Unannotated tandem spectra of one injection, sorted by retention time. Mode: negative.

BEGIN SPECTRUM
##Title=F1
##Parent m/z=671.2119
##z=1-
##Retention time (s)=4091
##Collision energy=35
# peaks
653.533   100%
626.124   63%
628.493   32%
485.541   23%
438.409   20%
654.488   15%
310.324   15%
406.250   15%
446.148   14%
314.300   12%
341.210   11%
626.803   11%
636.277   11%
644.756   10%
END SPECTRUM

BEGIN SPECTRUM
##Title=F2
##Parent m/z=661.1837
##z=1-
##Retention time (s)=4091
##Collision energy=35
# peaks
625.274   100%
END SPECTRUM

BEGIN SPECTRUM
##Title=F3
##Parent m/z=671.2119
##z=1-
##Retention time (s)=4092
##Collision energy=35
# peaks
635.978   100%
513.957   98%
628.112   83%
651.511   72%
340.992   48%
391.330   37%
255.210   36%
520.578   30%
310.158   25%
640.268   24%
300.348   23%
636.804   23%
545.325   20%
505.337   17%
END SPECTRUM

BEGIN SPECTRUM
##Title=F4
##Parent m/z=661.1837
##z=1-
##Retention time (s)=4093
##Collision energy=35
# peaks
625.263   100%
END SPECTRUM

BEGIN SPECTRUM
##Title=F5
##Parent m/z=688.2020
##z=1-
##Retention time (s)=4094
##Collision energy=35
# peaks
626.373   100%
625.431   14%
END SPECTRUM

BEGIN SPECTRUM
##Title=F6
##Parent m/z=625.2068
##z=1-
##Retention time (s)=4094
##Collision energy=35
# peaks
462.235   100%
342.210   83%
368.217   78%
506.184   74%
367.227   68%
341.162   67%
461.220   36%
505.350   27%
463.216   18%
507.267   16%
369.273   14%
343.169   10%
353.147   6%
354.086   4%
END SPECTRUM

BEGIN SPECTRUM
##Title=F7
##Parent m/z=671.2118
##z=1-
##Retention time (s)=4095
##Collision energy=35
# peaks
307.168   100%
199.227   77%
573.703   66%
588.346   65%
602.471   57%
389.346   52%
654.376   49%
596.276   46%
582.402   46%
622.413   43%
306.119   36%
523.374   36%
557.537   33%
504.704   30%
END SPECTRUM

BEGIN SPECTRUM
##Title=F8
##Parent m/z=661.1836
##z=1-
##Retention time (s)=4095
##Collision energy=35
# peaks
625.248   100%
END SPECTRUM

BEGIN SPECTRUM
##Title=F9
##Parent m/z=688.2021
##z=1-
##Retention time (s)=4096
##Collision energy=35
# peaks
626.252   100%
625.223   26%
END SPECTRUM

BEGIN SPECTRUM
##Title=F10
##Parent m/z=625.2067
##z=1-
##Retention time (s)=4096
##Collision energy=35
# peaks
462.246   100%
342.164   86%
368.133   83%
506.152   75%
367.147   70%
341.172   67%
461.225   33%
463.300   19%
505.173   19%
369.193   16%
507.256   15%
343.190   15%
353.243   6%
354.189   5%
END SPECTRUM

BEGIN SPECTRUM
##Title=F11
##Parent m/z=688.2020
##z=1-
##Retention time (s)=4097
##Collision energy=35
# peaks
626.247   100%
625.252   33%
END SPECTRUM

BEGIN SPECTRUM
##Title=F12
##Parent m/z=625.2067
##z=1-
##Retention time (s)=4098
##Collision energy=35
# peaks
462.225   100%
368.151   91%
342.191   90%
506.136   78%
341.165   70%
367.187   62%
461.231   35%
463.282   22%
505.136   22%
369.191   17%
507.150   14%
343.313   10%
354.187   5%
229.167   5%
END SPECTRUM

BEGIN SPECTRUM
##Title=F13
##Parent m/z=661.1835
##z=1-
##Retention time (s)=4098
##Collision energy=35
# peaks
626.239   100%
END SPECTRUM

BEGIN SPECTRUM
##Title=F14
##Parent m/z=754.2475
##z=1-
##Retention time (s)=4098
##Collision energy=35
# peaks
625.323   100%
716.210   28%
718.313   7%
514.940   6%
736.615   6%
END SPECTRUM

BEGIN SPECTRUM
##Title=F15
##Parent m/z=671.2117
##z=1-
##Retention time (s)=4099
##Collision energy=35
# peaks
629.142   100%
568.604   60%
489.377   57%
275.190   55%
655.114   52%
338.255   32%
559.732   30%
627.281   29%
643.259   29%
611.192   27%
511.363   26%
628.323   26%
657.198   26%
387.131   25%
END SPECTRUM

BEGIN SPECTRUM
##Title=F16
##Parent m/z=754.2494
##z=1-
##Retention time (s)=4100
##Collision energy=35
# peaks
625.312   100%
716.332   25%
718.221   13%
736.354   7%
598.857   4%
END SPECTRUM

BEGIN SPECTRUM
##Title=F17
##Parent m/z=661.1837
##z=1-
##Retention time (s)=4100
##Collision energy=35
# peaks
626.232   100%
END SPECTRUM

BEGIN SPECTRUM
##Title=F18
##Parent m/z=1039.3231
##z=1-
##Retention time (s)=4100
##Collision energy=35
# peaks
727.237   100%
863.279   85%
311.258   12%
551.320   12%
845.251   10%
713.264   8%
501.225   6%
503.284   4%
683.241   4%
533.385   4%
END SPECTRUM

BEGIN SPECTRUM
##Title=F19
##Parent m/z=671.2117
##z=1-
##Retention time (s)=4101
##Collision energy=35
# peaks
629.381   100%
593.297   43%
585.570   39%
654.970   38%
608.903   36%
554.402   33%
425.201   29%
528.530   29%
610.620   28%
598.757   28%
308.046   26%
655.607   25%
582.809   21%
597.281   20%
END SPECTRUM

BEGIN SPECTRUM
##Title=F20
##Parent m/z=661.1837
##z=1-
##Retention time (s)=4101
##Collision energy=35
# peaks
625.352   100%
627.355   40%
END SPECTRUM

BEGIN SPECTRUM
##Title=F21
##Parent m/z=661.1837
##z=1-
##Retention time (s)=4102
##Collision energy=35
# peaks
626.338   100%
END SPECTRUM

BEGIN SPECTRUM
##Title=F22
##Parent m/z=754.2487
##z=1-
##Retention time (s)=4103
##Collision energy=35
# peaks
625.277   100%
716.218   19%
707.541   6%
708.258   6%
694.260   5%
543.453   5%
718.318   5%
736.373   5%
END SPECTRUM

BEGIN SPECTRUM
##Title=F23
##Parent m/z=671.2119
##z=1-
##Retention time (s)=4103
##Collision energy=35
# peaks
627.184   100%
655.287   90%
510.057   78%
632.404   59%
629.436   58%
637.375   52%
401.313   52%
375.651   51%
557.371   50%
527.509   48%
276.185   47%
484.710   45%
489.354   43%
593.005   40%
END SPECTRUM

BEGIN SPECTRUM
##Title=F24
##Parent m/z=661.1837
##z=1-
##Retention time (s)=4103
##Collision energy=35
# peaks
625.318   100%
627.317   36%
END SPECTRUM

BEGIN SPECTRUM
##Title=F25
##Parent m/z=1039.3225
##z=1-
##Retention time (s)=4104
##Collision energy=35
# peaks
863.230   100%
727.226   89%
713.237   22%
845.252   11%
551.448   9%
503.021   9%
687.251   5%
683.292   5%
507.392   5%
889.094   5%
779.490   4%
END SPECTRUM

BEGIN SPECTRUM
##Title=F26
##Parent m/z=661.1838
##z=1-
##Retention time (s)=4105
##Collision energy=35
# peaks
625.259   100%
627.399   22%
END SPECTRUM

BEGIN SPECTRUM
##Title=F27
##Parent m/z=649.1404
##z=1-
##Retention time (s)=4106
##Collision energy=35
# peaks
605.239   100%
603.337   13%
613.472   11%
573.469   11%
341.191   10%
553.092   10%
485.040   7%
437.085   6%
587.595   6%
549.285   6%
615.130   6%
611.136   5%
631.966   5%
616.467   5%
END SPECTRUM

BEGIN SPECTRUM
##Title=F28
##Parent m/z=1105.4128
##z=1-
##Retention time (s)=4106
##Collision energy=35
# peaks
1087.363   100%
909.348   30%
1057.377   29%
963.242   17%
713.435   16%
1069.391   11%
861.477   6%
951.414   6%
911.391   6%
929.243   5%
891.104   5%
END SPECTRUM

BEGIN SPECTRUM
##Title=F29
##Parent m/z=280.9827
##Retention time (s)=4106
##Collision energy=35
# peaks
263.222   100%
237.100   76%
265.125   57%
235.139   38%
265.882   15%
207.094   14%
253.224   12%
208.997   11%
181.211   9%
239.021   9%
221.004   9%
132.964   6%
144.999   6%
98.853   5%
END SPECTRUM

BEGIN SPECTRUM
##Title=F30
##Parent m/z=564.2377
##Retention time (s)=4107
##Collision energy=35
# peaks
269.169   100%
270.173   78%
306.197   43%
432.343   19%
520.274   18%
518.423   12%
546.157   9%
272.154   9%
444.171   7%
322.075   6%
469.455   6%
437.221   5%
271.082   4%
END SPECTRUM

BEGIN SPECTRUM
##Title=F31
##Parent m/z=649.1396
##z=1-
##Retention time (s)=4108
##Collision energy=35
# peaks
605.270   100%
603.326   28%
616.667   9%
589.811   9%
607.042   8%
631.246   8%
564.077   7%
513.939   6%
572.375   6%
462.777   6%
515.323   6%
389.164   5%
573.132   5%
635.956   4%
END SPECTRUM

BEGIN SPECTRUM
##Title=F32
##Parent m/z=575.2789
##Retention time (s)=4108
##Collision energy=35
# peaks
359.330   100%
446.116   13%
457.439   10%
531.514   9%
557.556   4%
END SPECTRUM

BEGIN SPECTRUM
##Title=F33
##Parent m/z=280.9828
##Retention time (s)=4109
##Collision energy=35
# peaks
265.175   100%
263.203   68%
236.999   68%
235.007   51%
265.806   14%
253.228   13%
241.078   12%
216.919   9%
209.087   8%
188.860   7%
239.146   5%
179.899   5%
252.243   5%
123.108   5%
END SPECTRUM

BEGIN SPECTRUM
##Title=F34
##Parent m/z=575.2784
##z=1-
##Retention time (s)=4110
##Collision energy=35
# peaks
359.277   100%
446.050   12%
215.137   6%
457.175   5%
557.295   5%
531.301   4%
END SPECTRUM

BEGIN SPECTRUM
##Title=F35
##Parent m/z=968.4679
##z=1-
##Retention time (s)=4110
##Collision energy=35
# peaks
564.427   100%
950.523   66%
710.326   64%
306.270   57%
272.089   29%
360.357   20%
910.207   20%
815.092   19%
932.535   18%
435.463   16%
797.711   15%
661.522   14%
480.432   13%
695.414   12%
END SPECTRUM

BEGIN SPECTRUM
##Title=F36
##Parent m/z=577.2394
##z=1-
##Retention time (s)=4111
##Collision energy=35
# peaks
302.204   100%
517.205   96%
533.334   93%
361.246   88%
459.268   54%
376.119   52%
360.299   50%
359.340   47%
316.386   43%
370.443   37%
560.312   32%
406.342   30%
471.295   28%
373.322   28%
END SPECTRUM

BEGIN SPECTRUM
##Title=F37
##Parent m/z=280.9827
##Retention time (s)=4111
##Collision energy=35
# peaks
237.074   100%
263.195   97%
265.042   67%
234.945   55%
253.161   20%
193.104   18%
266.288   11%
240.911   9%
231.219   7%
270.761   4%
218.246   4%
END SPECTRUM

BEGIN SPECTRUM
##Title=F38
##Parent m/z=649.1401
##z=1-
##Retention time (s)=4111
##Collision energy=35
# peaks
605.411   100%
604.690   56%
575.632   20%
631.218   12%
512.514   12%
628.747   12%
350.271   10%
542.659   10%
589.292   10%
626.397   10%
624.049   10%
507.372   9%
632.441   8%
556.913   6%
END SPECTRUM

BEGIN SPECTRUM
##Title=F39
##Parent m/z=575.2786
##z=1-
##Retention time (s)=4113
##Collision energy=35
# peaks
359.376   100%
445.972   16%
457.305   7%
END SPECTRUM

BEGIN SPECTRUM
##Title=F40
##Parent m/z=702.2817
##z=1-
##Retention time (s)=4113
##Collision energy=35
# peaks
357.149   100%
615.310   76%
339.213   20%
444.140   19%
571.322   6%
325.229   6%
597.162   6%
366.435   5%
END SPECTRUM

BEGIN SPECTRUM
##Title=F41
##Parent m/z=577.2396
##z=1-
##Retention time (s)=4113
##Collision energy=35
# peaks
361.355   100%
302.237   98%
517.115   92%
533.341   79%
360.261   49%
376.234   40%
358.333   36%
489.243   35%
359.403   34%
515.296   33%
560.193   30%
473.389   29%
388.260   28%
316.267   28%
END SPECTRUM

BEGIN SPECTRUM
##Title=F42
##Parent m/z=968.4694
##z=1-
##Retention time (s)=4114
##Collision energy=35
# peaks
564.204   100%
710.252   33%
950.458   32%
306.157   24%
906.361   24%
651.643   21%
924.597   16%
692.587   16%
633.705   13%
581.981   12%
817.412   10%
839.406   10%
844.591   10%
772.249   8%
END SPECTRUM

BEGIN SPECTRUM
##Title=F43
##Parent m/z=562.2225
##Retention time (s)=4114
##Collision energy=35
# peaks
269.034   100%
544.216   41%
518.174   31%
500.198   21%
350.186   13%
431.293   13%
466.354   12%
484.331   12%
311.212   10%
510.419   9%
455.434   9%
443.270   9%
464.344   7%
515.687   7%
END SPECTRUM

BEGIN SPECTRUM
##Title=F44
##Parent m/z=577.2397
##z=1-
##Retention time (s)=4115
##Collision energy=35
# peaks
302.254   100%
361.316   78%
533.123   77%
516.970   67%
360.329   53%
515.301   32%
406.285   32%
316.277   30%
517.602   28%
459.433   27%
388.383   27%
471.436   26%
376.319   23%
359.250   21%
END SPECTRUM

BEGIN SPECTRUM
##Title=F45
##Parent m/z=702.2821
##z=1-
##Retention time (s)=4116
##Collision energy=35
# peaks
357.109   100%
615.303   70%
339.133   20%
444.249   16%
571.497   9%
325.322   7%
366.168   5%
END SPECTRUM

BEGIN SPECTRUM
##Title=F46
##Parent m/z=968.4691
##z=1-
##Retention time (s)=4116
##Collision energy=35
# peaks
564.226   100%
950.642   50%
710.452   34%
906.410   32%
924.599   14%
661.389   13%
306.217   12%
952.031   11%
648.341   10%
923.927   10%
362.168   10%
615.631   9%
882.198   7%
389.067   7%
END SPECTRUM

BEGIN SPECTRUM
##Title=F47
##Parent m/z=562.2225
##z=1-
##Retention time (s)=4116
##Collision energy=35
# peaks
269.177   100%
544.306   50%
518.318   46%
431.441   37%
544.994   35%
500.359   14%
528.087   14%
436.461   12%
254.069   12%
384.269   12%
516.427   11%
425.474   11%
278.077   11%
475.340   10%
END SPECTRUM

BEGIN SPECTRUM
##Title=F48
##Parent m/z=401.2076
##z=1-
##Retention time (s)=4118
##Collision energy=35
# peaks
357.252   100%
165.055   6%
274.220   5%
314.317   5%
END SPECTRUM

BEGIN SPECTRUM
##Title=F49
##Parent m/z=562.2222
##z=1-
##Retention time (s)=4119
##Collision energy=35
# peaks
269.117   100%
544.315   34%
518.311   24%
431.272   20%
528.312   18%
484.205   17%
517.104   14%
543.578   9%
502.308   8%
444.415   8%
525.631   8%
545.245   7%
500.871   6%
516.199   6%
END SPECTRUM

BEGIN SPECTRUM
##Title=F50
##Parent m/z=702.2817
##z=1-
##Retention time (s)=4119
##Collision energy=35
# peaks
357.139   100%
616.327   57%
615.339   45%
358.238   34%
444.228   25%
339.139   17%
325.079   8%
445.217   7%
572.289   7%
340.143   5%
366.402   5%
END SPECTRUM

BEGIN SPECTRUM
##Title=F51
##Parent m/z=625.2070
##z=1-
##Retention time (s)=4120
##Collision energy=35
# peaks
461.248   100%
341.040   16%
505.101   15%
367.167   8%
282.146   6%
END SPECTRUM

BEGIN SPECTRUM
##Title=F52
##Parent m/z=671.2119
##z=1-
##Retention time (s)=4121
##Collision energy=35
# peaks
495.517   100%
627.623   67%
652.736   65%
639.575   62%
507.310   59%
575.474   54%
611.322   54%
641.298   47%
653.455   42%
415.185   39%
583.099   39%
563.370   37%
577.623   33%
626.356   30%
END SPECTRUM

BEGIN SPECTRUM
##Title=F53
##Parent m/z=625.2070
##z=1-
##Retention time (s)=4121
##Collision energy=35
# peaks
461.221   100%
462.286   32%
341.104   19%
505.109   18%
367.174   14%
282.183   7%
506.177   5%
353.295   4%
END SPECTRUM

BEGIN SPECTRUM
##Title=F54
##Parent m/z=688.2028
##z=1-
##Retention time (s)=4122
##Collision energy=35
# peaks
625.386   100%
642.106   58%
669.983   41%
430.383   27%
679.260   26%
394.166   14%
556.381   13%
311.283   12%
592.192   9%
652.326   9%
620.195   9%
349.287   9%
494.879   8%
624.669   8%
END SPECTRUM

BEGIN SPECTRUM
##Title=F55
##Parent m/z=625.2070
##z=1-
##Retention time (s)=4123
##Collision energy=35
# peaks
461.263   100%
341.094   22%
505.123   17%
367.246   9%
282.139   7%
END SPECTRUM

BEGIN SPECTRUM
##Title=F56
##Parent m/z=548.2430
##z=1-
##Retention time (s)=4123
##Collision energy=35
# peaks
306.094   100%
254.087   6%
272.150   4%
END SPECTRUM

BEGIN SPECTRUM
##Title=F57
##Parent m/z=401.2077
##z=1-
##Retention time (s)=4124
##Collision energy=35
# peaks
357.291   100%
274.270   6%
314.317   4%
END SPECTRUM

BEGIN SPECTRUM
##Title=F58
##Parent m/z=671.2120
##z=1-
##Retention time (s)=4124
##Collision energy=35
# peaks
312.123   100%
438.308   97%
653.320   92%
639.155   71%
486.148   66%
594.055   58%
609.656   54%
575.335   54%
472.947   49%
624.789   45%
309.264   42%
568.694   34%
626.322   34%
625.511   33%
END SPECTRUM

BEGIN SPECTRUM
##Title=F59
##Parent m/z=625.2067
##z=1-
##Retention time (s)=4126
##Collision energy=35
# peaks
461.280   100%
341.203   19%
505.174   15%
367.195   10%
282.122   6%
END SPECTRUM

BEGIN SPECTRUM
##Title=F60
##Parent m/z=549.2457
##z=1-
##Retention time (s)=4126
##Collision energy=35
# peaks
306.077   100%
307.151   79%
254.164   9%
272.237   6%
273.210   5%
531.205   5%
288.113   4%
210.107   4%
END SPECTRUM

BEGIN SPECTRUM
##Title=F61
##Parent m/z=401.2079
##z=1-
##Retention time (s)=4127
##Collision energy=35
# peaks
357.274   100%
274.237   7%
203.226   6%
314.364   5%
END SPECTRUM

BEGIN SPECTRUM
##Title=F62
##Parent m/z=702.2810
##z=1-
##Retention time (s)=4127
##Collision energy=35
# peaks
357.162   100%
615.224   59%
616.377   44%
358.259   27%
339.125   16%
325.236   16%
444.312   15%
685.274   5%
END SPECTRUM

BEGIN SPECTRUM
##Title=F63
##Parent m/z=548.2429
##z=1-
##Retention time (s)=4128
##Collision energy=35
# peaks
306.088   100%
254.126   8%
272.175   6%
288.171   4%
END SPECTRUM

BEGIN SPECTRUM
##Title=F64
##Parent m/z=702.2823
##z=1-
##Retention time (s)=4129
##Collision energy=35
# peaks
357.182   100%
616.389   64%
358.283   36%
615.237   36%
444.256   19%
339.123   17%
445.214   14%
659.594   9%
325.181   7%
583.150   6%
395.046   5%
209.258   4%
END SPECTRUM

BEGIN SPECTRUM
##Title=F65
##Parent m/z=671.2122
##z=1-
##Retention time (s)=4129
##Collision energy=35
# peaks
627.296   100%
632.140   96%
639.401   85%
625.016   61%
593.068   55%
653.365   54%
559.295   53%
367.270   52%
609.571   48%
299.303   43%
553.077   40%
623.867   31%
543.710   30%
369.167   29%
END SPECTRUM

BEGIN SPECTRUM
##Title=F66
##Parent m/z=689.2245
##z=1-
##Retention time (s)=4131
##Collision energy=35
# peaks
667.507   100%
643.221   95%
645.351   70%
485.352   63%
626.330   60%
671.256   42%
613.126   41%
330.249   41%
642.260   37%
349.916   36%
609.333   33%
606.481   31%
334.233   28%
361.267   27%
END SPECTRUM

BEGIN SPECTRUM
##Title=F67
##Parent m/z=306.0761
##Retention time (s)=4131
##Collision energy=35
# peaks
254.166   100%
272.136   95%
288.215   63%
159.973   12%
177.054   8%
142.988   7%
128.030   7%
210.141   6%
179.038   6%
END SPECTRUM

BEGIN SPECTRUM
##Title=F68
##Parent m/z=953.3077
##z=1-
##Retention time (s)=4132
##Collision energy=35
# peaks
711.280   100%
935.337   12%
693.271   9%
633.176   9%
659.282   6%
677.210   6%
582.354   5%
909.094   5%
601.363   5%
815.124   4%
589.362   4%
END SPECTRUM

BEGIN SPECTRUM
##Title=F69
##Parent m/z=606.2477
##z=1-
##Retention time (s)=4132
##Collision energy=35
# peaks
562.404   100%
588.242   71%
564.314   61%
269.145   41%
546.268   36%
306.146   29%
270.197   15%
561.753   14%
348.053   14%
528.252   14%
473.420   12%
554.409   8%
474.217   6%
544.233   6%
END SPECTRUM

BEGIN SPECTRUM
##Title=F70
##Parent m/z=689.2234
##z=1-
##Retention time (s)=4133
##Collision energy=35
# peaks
581.085   100%
643.236   93%
671.278   76%
458.973   53%
650.490   49%
662.436   43%
626.539   39%
658.238   37%
416.508   32%
645.460   32%
465.107   30%
523.041   28%
589.150   27%
521.826   25%
END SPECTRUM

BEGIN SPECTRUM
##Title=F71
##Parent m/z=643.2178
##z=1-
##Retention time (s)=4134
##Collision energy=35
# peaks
523.123   100%
461.157   56%
327.118   52%
341.128   48%
491.185   40%
479.085   17%
297.285   12%
233.211   12%
547.310   11%
447.091   9%
371.027   8%
257.270   7%
625.493   7%
405.327   7%
END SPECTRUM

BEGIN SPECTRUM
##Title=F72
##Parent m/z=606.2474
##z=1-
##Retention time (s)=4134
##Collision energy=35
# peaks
562.313   100%
306.177   66%
588.175   44%
564.346   34%
270.142   31%
269.100   30%
546.326   16%
348.339   13%
544.243   13%
473.293   12%
528.452   10%
272.107   9%
311.224   7%
560.652   7%
END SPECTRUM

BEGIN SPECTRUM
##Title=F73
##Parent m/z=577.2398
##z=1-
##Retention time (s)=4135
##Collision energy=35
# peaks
518.306   100%
534.293   85%
302.334   66%
303.358   43%
516.306   42%
407.294   37%
389.219   29%
359.433   27%
517.438   25%
388.387   24%
406.326   23%
334.695   23%
321.275   22%
561.239   21%
END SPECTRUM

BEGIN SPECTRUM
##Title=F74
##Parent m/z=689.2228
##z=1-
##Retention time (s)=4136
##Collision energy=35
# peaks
642.776   100%
670.814   71%
547.530   42%
506.353   38%
657.094   37%
651.276   35%
656.313   28%
621.554   26%
637.107   24%
438.302   23%
654.404   22%
551.481   22%
608.427   21%
368.359   19%
END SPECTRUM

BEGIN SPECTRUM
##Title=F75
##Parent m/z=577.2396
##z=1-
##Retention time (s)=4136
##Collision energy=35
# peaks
518.292   100%
303.269   64%
534.342   42%
561.257   37%
302.258   33%
317.321   33%
560.203   31%
316.266   30%
460.387   28%
472.179   27%
442.477   24%
377.064   23%
389.304   23%
516.330   23%
END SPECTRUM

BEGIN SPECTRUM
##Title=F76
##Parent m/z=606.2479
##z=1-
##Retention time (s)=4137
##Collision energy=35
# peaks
306.190   100%
562.397   82%
546.348   62%
564.400   53%
348.218   38%
270.149   25%
269.097   23%
588.374   18%
528.478   17%
474.292   13%
560.713   11%
499.916   11%
436.170   10%
402.256   10%
END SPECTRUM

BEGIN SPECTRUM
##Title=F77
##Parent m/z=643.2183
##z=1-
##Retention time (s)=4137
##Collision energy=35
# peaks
523.183   100%
341.182   72%
491.372   49%
461.288   47%
327.167   31%
233.007   29%
371.076   21%
373.317   12%
496.992   12%
282.231   11%
599.390   10%
479.107   8%
505.316   8%
370.441   7%
END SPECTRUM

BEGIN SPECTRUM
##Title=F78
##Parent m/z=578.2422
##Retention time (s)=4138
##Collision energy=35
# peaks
518.180   100%
303.273   76%
302.271   74%
516.247   56%
534.242   50%
561.257   40%
472.353   34%
407.400   31%
560.314   30%
386.393   30%
442.362   30%
389.210   29%
460.155   28%
336.171   28%
END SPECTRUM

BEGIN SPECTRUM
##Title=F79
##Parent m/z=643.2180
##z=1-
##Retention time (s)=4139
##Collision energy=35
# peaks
523.226   100%
461.339   82%
491.319   75%
341.137   68%
327.207   52%
371.070   49%
233.147   34%
522.608   30%
479.159   19%
282.156   17%
428.886   9%
598.062   9%
596.209   9%
505.246   8%
END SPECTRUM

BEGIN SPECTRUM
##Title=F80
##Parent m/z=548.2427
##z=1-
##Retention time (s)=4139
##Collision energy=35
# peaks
308.222   100%
307.104   39%
306.084   27%
272.150   7%
454.220   6%
255.164   5%
254.133   5%
273.212   4%
289.917   4%
END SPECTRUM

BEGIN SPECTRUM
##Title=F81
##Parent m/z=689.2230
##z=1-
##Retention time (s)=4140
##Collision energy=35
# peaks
658.392   100%
672.395   77%
646.366   51%
668.970   35%
644.023   34%
667.824   30%
316.158   28%
602.061   24%
654.367   23%
343.840   20%
402.258   18%
629.585   18%
305.965   14%
557.452   14%
END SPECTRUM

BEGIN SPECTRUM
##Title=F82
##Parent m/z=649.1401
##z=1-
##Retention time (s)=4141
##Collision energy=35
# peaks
605.303   100%
272.067   25%
406.945   10%
603.282   8%
409.666   7%
630.292   6%
254.012   6%
626.821   6%
640.558   5%
607.019   5%
455.772   4%
540.885   4%
548.183   4%
END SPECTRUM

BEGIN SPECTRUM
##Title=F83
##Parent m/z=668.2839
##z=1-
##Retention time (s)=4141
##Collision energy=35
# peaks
636.354   100%
650.304   52%
272.183   30%
618.219   24%
254.113   23%
608.246   15%
539.279   13%
306.222   9%
286.199   8%
625.393   7%
572.401   6%
622.407   6%
590.089   6%
564.394   4%
END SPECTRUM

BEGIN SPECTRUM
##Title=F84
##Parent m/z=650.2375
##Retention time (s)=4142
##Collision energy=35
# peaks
348.134   100%
606.259   58%
296.184   8%
356.338   5%
END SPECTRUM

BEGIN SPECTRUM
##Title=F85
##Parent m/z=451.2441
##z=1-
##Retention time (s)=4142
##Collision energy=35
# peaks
405.235   100%
373.156   19%
345.384   16%
407.270   8%
415.242   5%
END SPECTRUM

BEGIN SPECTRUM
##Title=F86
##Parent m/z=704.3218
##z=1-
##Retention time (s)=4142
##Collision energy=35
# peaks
344.155   100%
359.334   17%
326.210   17%
575.439   8%
686.216   8%
215.097   7%
378.083   5%
END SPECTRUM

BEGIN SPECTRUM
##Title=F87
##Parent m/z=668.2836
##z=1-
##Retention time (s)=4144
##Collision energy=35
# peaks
636.411   100%
650.108   85%
254.066   52%
272.123   29%
618.253   27%
306.145   21%
608.434   15%
564.352   14%
490.350   9%
517.190   8%
539.325   7%
236.222   6%
268.156   6%
587.282   6%
END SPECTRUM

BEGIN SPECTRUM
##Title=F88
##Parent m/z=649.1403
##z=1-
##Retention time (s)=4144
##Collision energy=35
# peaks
605.273   100%
604.580   24%
272.116   18%
617.625   15%
627.009   12%
603.318   10%
406.916   9%
602.623   7%
273.255   7%
598.599   6%
415.761   5%
END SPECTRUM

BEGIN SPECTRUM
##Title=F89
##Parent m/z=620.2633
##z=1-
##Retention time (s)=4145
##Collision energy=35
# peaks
378.203   100%
576.331   42%
293.367   39%
360.082   22%
584.411   17%
491.205   12%
326.233   12%
196.975   8%
499.319   8%
524.629   7%
602.279   7%
585.979   6%
542.239   6%
289.713   5%
END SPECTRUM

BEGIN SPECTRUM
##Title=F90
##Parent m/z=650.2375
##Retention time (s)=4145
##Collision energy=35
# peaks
348.147   100%
606.178   41%
330.104   7%
482.851   5%
632.175   5%
548.293   5%
603.554   4%
296.134   4%
END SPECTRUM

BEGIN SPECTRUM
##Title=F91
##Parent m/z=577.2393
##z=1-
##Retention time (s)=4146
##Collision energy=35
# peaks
302.254   100%
517.085   73%
533.248   49%
406.289   32%
376.203   31%
515.152   29%
316.342   28%
385.371   27%
388.320   26%
471.403   22%
459.238   22%
560.250   21%
358.223   18%
417.372   13%
END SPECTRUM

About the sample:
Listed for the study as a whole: Petroselinum crispum, blank sample
MS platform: LTQ-FT (Thermo Fisher Scientific)
Sample: treatment: cultivation shelf grown; organism: Petroselinum crispum; tissue: root
Project: LC-MS analysis of parsley
